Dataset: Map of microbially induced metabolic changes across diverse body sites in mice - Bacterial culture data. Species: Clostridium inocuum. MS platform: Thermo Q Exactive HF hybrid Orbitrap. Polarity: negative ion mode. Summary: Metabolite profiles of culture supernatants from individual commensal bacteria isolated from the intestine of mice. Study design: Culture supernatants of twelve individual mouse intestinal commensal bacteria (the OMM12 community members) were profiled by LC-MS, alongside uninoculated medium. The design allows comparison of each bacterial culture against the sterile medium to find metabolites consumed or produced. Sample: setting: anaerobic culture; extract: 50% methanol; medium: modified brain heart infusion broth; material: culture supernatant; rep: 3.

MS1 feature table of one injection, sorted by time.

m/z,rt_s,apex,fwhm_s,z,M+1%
235.119,381,2.7e4,6,-,-
249.033,381,2.5e4,6,-,-
564.933,381,1.7e4,9,-,-
462.181,381,1.5e4,22,-,-
531.866,381,1.3e4,9,-,-
512.876,381,1.1e4,11,-,-
392.893,382,3.6e4,21,-,-
666.837,382,2.9e4,14,-,-
249.031,382,2.9e4,12,-,-
664.869,382,2.7e4,7,-,-
112.995,382,2.7e4,7,-,-
496.946,382,2.5e4,12,-,-
732.856,382,2.5e4,11,1,25
423.944,382,2.1e4,12,-,-
181.017,382,2.0e4,13,-,-
317.050,382,1.8e4,6,-,-
725.872,382,1.7e4,8,-,-
734.825,382,1.6e4,10,-,-
435.892,382,1.5e4,14,-,-
630.875,382,1.3e4,11,-,-
624.033,382,1.1e4,16,-,-
409.309,382,1.1e4,18,-,-
279.108,383,7.6e4,6,1,20
422.936,383,3.1e4,7,-,-
625.244,383,1.1e4,7,-,-
740.843,384,1.0e5,14,-,-
356.005,384,7.4e4,4,1,17
129.975,384,3.3e4,33,-,-
488.059,384,3.2e4,23,-,-
557.256,384,3.1e4,5,1,23
355.957,384,2.5e4,23,-,-
706.849,384,2.3e4,9,-,-
234.100,384,1.8e4,4,-,-
152.977,384,1.8e4,27,-,-
146.908,384,1.5e4,20,-,-
690.876,384,1.5e4,7,-,-
491.931,384,1.5e4,19,-,-
748.830,384,1.3e4,7,-,-
100.933,384,1.1e4,2,-,-
84.990,384,1.0e5,15,-,-
530.863,384,8.8e4,19,-,-
688.830,384,7.6e4,20,1,12
489.269,384,7.2e4,6,1,24
598.850,384,5.3e4,18,-,-
287.970,384,3.1e4,23,-,-
159.868,384,2.6e4,4,-,-
331.001,384,1.9e4,11,-,-
424.935,384,1.5e4,6,-,-
398.884,384,1.2e4,19,-,-
632.921,384,1.1e4,2,-,-
534.064,385,2.4e4,24,-,-
698.862,385,2.2e4,9,-,-
670.039,385,1.1e4,10,-,-
112.695,385,1.1e4,12,-,-
112.665,386,1.6e4,9,-,-
113.307,386,1.5e4,6,-,-
112.975,386,2.9e4,7,-,-
112.993,386,2.9e4,16,-,-
113.989,386,2.7e4,23,-,-
229.118,386,1.3e4,8,-,-
564.226,386,1.1e4,3,-,-
102.948,387,9.1e4,8,-,-
682.811,387,2.4e4,18,-,-
704.804,387,2.1e4,21,-,-
367.904,387,2.1e4,25,-,-
741.846,387,1.6e4,12,-,-
512.920,387,1.4e4,16,-,-
444.933,387,1.4e4,23,-,-
542.244,387,1.4e4,4,-,-
606.873,387,1.2e4,18,-,-
402.905,388,5.9e4,21,-,-
159.869,388,4.2e4,4,-,-
181.881,388,1.2e4,14,-,-
371.899,388,1.1e4,7,-,-
112.977,388,2.1e4,11,-,-
165.902,389,1.8e4,9,-,-
144.077,389,1.6e4,4,-,-
306.155,389,2.1e4,4,-,-
248.887,389,1.5e4,9,-,-
162.967,389,1.3e4,6,-,-
376.946,390,1.7e4,13,-,-
352.161,390,1.7e4,3,-,-
192.928,391,3.9e4,6,-,-
180.927,391,1.3e4,9,-,-
698.785,391,1.1e4,11,-,-
546.837,391,3.8e4,25,-,-
568.829,391,3.5e4,13,-,-
226.799,391,1.9e4,15,-,-
308.959,391,1.9e4,10,-,-
562.810,391,1.4e4,10,-,-
417.884,391,1.3e4,21,-,-
410.863,392,1.1e5,29,1,7
279.133,392,5.4e4,4,1,12
300.191,392,4.8e4,9,1,20
418.879,392,2.7e4,21,-,-
399.093,392,2.6e4,12,-,-
432.855,392,2.4e4,14,-,-
368.178,392,2.2e4,8,-,-
347.120,392,1.8e4,4,-,-
625.332,392,1.7e4,8,1,32
690.827,392,1.2e4,20,-,-
274.888,392,1.2e4,10,-,-
262.910,392,1.1e4,9,-,-
334.918,393,7.7e4,23,-,-
192.928,393,4.0e4,3,-,-
123.911,393,3.9e4,12,-,-
198.944,393,1.7e4,21,-,-
298.941,393,1.7e4,8,-,-
400.086,393,1.4e4,7,-,-
194.891,393,1.3e4,15,-,-
478.850,393,5.1e4,28,-,-
113.007,393,4.4e4,3,1,11
500.842,393,3.3e4,14,-,-
112.975,393,2.8e4,3,-,-
334.924,393,2.3e4,20,-,-
553.859,393,1.4e4,20,-,-
98.906,393,1.3e4,8,-,-
327.133,393,1.3e4,4,-,-
550.038,393,1.2e4,6,-,-
280.907,394,1.0e5,14,1,6
466.077,394,6.8e4,27,1,13
266.931,394,6.4e4,23,-,-
179.055,394,4.6e4,6,-,-
112.995,394,3.3e4,14,-,-
554.853,394,2.7e4,18,-,-
482.051,394,2.1e4,10,-,-
266.937,394,2.1e4,8,-,-
602.052,394,1.8e4,8,-,-
330.897,394,1.2e4,9,-,-
212.920,394,1.1e4,8,-,-
268.176,394,2.8e4,6,-,-
112.976,394,2.3e4,3,-,-
556.046,394,1.7e4,21,-,-
112.975,396,2.2e4,4,-,-
130.957,396,1.1e5,30,-,-
102.948,396,1.1e5,9,-,-
281.110,396,7.6e4,4,1,11
349.097,396,3.7e4,4,-,-
112.977,396,3.0e4,5,-,-
417.085,396,1.7e4,4,-,-
314.182,396,1.5e4,6,-,-
282.905,396,1.5e4,13,-,-
297.084,396,1.1e4,4,-,-
420.072,397,3.3e4,11,-,-
636.816,397,2.8e4,21,-,-
397.244,397,2.4e4,19,-,-
364.868,397,1.8e4,3,-,-
330.202,397,1.4e4,5,-,-
159.869,398,9.4e4,10,-,-
329.110,398,3.2e4,3,-,-
390.879,398,9.0e4,2,-,-
442.892,398,8.2e4,2,-,-
458.866,398,6.2e4,2,-,-
226.801,398,4.8e4,5,-,-
376.902,398,4.6e4,2,-,-
256.901,398,4.2e4,2,-,-
384.860,398,3.8e4,2,-,-
316.873,398,3.8e4,3,-,-
338.865,398,2.7e4,2,-,-
460.863,398,2.3e4,2,-,-
406.852,398,1.8e4,4,-,-
315.098,398,1.2e4,3,-,-
136.909,399,8.4e4,18,-,-
92.911,399,7.3e4,2,-,-
182.896,399,6.0e4,20,-,-
236.844,399,5.0e4,15,-,-
420.748,399,2.5e4,2,-,-
136.894,399,1.1e4,5,-,-
261.123,399,1.1e5,5,1,20
181.837,399,8.2e4,4,-,-
221.841,399,3.9e4,4,-,-
265.849,399,3.1e4,3,-,-
636.518,399,2.1e4,9,-,-
305.069,399,1.7e4,3,-,-
176.888,399,1.4e4,2,-,-
160.827,399,1.4e4,2,-,-
203.843,399,1.2e4,6,-,-
160.824,399,1.1e4,8,-,-
444.672,400,9.0e4,10,-,-
247.111,400,9.0e4,4,1,16
442.675,400,8.2e4,10,-,-
160.804,400,7.7e4,4,-,-
360.703,400,6.4e4,8,-,-
356.709,400,4.0e4,7,-,-
221.902,400,3.7e4,10,-,-
592.536,400,3.5e4,10,-,-
536.575,400,3.2e4,9,-,-
406.681,400,2.5e4,9,-,-
297.099,400,2.3e4,4,-,-
102.976,400,2.3e4,2,-,-
163.846,400,2.3e4,7,-,-
182.833,400,2.2e4,6,-,-
596.530,400,2.1e4,2,-,-
610.507,400,2.0e4,2,-,-
553.905,400,1.6e4,10,-,-
267.847,400,1.6e4,2,-,-
249.100,400,1.5e4,4,-,-
572.568,400,1.4e4,10,-,-
515.645,400,1.3e4,2,-,-
263.844,400,1.3e4,2,-,-
569.878,400,1.3e4,2,-,-
571.607,400,1.3e4,2,-,-
96.939,400,1.3e4,7,-,-
338.710,400,1.2e4,7,-,-
283.087,400,1.1e4,2,-,-
460.646,401,1.1e5,9,-,-
228.812,401,1.0e5,8,-,-
458.649,401,9.5e4,8,-,-
214.835,401,9.1e4,9,-,-
518.604,401,8.4e4,9,-,-
346.726,401,8.3e4,8,-,-
388.710,401,8.2e4,9,-,-
382.719,401,8.0e4,8,-,-
302.744,401,7.5e4,8,-,-
162.800,401,7.3e4,4,-,-
358.706,401,7.2e4,8,-,-
110.899,401,7.0e4,8,-,-
520.601,401,6.9e4,8,-,-
502.630,401,6.7e4,10,-,-
462.643,401,6.5e4,9,-,-
398.693,401,6.0e4,8,-,-
500.633,401,5.9e4,9,-,-
418.661,401,5.8e4,8,-,-
476.619,401,5.1e4,8,-,-
534.578,401,4.4e4,8,-,-
532.581,401,4.2e4,8,-,-
456.651,401,4.2e4,8,-,-
435.991,401,4.1e4,12,-,-
478.616,401,4.0e4,8,-,-
437.988,401,3.9e4,12,-,-
562.585,401,3.6e4,8,-,-
332.749,401,3.4e4,9,-,-
594.533,401,3.3e4,8,-,-
240.792,401,2.6e4,7,-,-
362.700,401,2.5e4,9,-,-
304.741,401,2.5e4,9,-,-
230.809,401,2.3e4,8,-,-
480.614,401,2.2e4,7,-,-
180.859,401,2.2e4,8,-,-
184.831,401,2.2e4,8,-,-
634.521,401,2.2e4,3,-,-
218.799,401,2.0e4,7,-,-
511.920,401,1.9e4,11,-,-
492.593,401,1.8e4,4,-,-
394.006,401,1.7e4,11,-,-
652.492,401,1.6e4,8,-,-
493.949,401,1.6e4,4,-,-
439.985,401,1.5e4,10,-,-
499.672,401,1.5e4,3,-,-
432.638,401,1.5e4,4,-,-
608.510,401,1.4e4,5,-,-
422.655,401,1.4e4,7,-,-
437.719,401,1.3e4,2,-,-
530.583,401,1.3e4,8,-,-
288.767,401,1.1e5,9,-,-
298.750,401,7.7e4,8,-,-
404.684,401,7.3e4,9,-,-
446.669,401,6.8e4,9,-,-
170.854,401,6.3e4,8,-,-
576.562,401,6.1e4,9,-,-
578.559,401,5.3e4,10,-,-
474.622,401,5.3e4,8,-,-
560.588,401,4.3e4,10,-,-
522.598,401,3.4e4,8,-,-
506.624,401,2.9e4,10,-,-
390.707,401,2.9e4,9,-,-
448.666,401,2.8e4,8,-,-
590.539,401,2.6e4,8,-,-
472.625,401,2.3e4,5,-,-
439.716,401,2.1e4,3,-,-
650.494,401,2.0e4,7,-,-
336.713,401,1.8e4,5,-,-
290.764,401,1.7e4,9,-,-
497.674,401,1.6e4,4,-,-
511.651,401,1.6e4,3,-,-
492.719,401,1.4e4,4,-,-
490.596,401,1.3e4,5,-,-
203.889,401,1.3e4,4,-,-
352.687,401,1.2e4,5,-,-
112.896,402,1.1e5,9,-,-
416.664,402,5.2e4,9,-,-
414.667,402,2.6e4,8,-,-
420.658,402,2.6e4,8,-,-
316.721,402,1.2e4,6,-,-
80.974,402,1.1e5,10,-,-
330.752,402,1.1e5,10,-,-
136.861,402,4.1e4,7,-,-
440.677,402,3.8e4,9,-,-
164.796,402,2.5e4,8,-,-
348.723,402,2.0e4,8,-,-
92.932,402,1.8e4,6,-,-
138.859,402,1.8e4,8,-,-
92.935,402,1.7e4,4,-,-
538.572,402,1.7e4,10,-,-
94.919,402,1.7e4,6,-,-
582.553,402,1.7e4,7,-,-
211.873,402,1.6e4,7,-,-
376.676,402,1.4e4,4,-,-
516.607,403,7.1e4,10,-,-
156.877,403,5.5e4,9,-,-
209.833,403,5.2e4,8,-,-
112.897,403,5.2e4,10,-,-
82.972,403,4.9e4,10,-,-
274.791,403,4.6e4,8,-,-
574.565,403,4.0e4,9,-,-
558.591,403,3.2e4,10,-,-
580.556,403,3.1e4,8,-,-
464.640,403,3.0e4,9,-,-
92.922,403,2.4e4,11,-,-
220.797,403,2.1e4,8,-,-
164.875,403,1.9e4,6,-,-
217.864,403,1.8e4,7,-,-
178.858,403,1.6e4,8,-,-
223.899,403,1.6e4,10,-,-
453.962,403,1.5e4,7,-,-
555.902,403,1.1e4,4,-,-
291.943,403,1.1e4,3,-,-
200.047,404,2.9e4,4,-,-
356.755,404,1.5e4,8,-,-
94.929,404,1.2e4,6,-,-
135.970,404,1.2e4,5,-,-
92.944,404,9.3e4,9,-,-
120.927,404,6.8e4,17,-,-
94.942,404,6.1e4,9,-,-
160.879,404,5.9e4,8,-,-
338.784,404,5.6e4,14,-,-
162.876,404,5.4e4,8,-,-
334.790,404,4.8e4,14,-,-
248.032,404,3.0e4,5,-,-
410.719,404,2.9e4,9,-,-
499.202,404,2.2e4,3,-,-
497.943,404,1.8e4,8,-,-
164.874,404,1.7e4,7,-,-
159.844,404,1.5e4,9,-,-
618.547,404,1.3e4,6,-,-
471.833,404,1.3e4,3,-,-
466.680,404,1.3e4,9,-,-
382.027,404,1.3e4,10,-,-
472.671,404,1.2e4,9,-,-
396.004,404,1.2e4,7,-,-
694.476,404,1.2e4,10,-,-
222.029,405,1.0e5,5,-,-
289.943,405,7.4e4,5,-,-
504.627,405,5.5e4,10,-,-
84.009,405,3.7e4,7,-,-
495.947,405,3.0e4,10,-,-
350.763,405,3.0e4,13,-,-
324.911,405,2.9e4,4,-,-
204.042,405,2.8e4,6,-,-
242.789,405,2.8e4,8,-,-
412.716,405,2.6e4,9,-,-
514.610,405,2.3e4,9,-,-
290.016,405,2.2e4,5,-,-
498.636,405,2.1e4,11,-,-
321.074,405,2.0e4,15,-,-
147.044,405,1.9e4,5,-,-
310.000,405,1.8e4,5,-,-
358.003,405,1.5e4,7,-,-
257.149,405,1.4e4,4,-,-
638.515,405,1.4e4,8,-,-
428.690,405,1.2e4,7,-,-
206.039,405,1.2e4,4,-,-
455.860,405,1.1e4,4,-,-
275.087,405,1.1e4,4,-,-
378.033,406,8.2e4,14,-,-
380.030,406,6.4e4,10,-,-
234.847,406,5.5e4,15,-,-
291.940,406,5.3e4,5,-,-
300.045,406,4.7e4,6,-,-
394.745,406,3.9e4,9,-,-
224.026,406,3.2e4,5,-,-
296.064,406,3.0e4,4,-,-
299.972,406,3.0e4,5,-,-
354.758,406,2.9e4,14,-,-
392.748,406,2.8e4,7,-,-
470.674,406,2.4e4,10,-,-
286.139,406,2.3e4,10,-,-
564.582,406,2.0e4,10,-,-
326.909,406,1.9e4,4,-,-
340.781,406,1.8e4,13,-,-
408.722,406,1.7e4,13,-,-
177.912,406,1.5e4,9,-,-
368.734,406,1.4e4,9,-,-
414.713,406,1.3e4,6,-,-
451.965,406,1.3e4,9,-,-
150.055,406,1.3e4,3,-,-
301.968,406,1.2e4,4,-,-
515.815,406,1.1e4,4,-,-
222.867,406,7.0e4,15,-,-
183.847,406,4.9e4,5,-,-
633.322,406,3.2e4,6,-,-
185.844,406,3.1e4,4,-,-
105.989,406,2.6e4,6,-,-
551.908,406,1.4e4,4,-,-
302.149,406,1.4e4,7,-,-
308.779,406,1.2e4,9,-,-
83.025,406,1.2e4,4,-,-
347.974,406,1.1e4,6,-,-
287.076,406,1.1e4,4,-,-
465.888,406,1.1e4,4,-,-
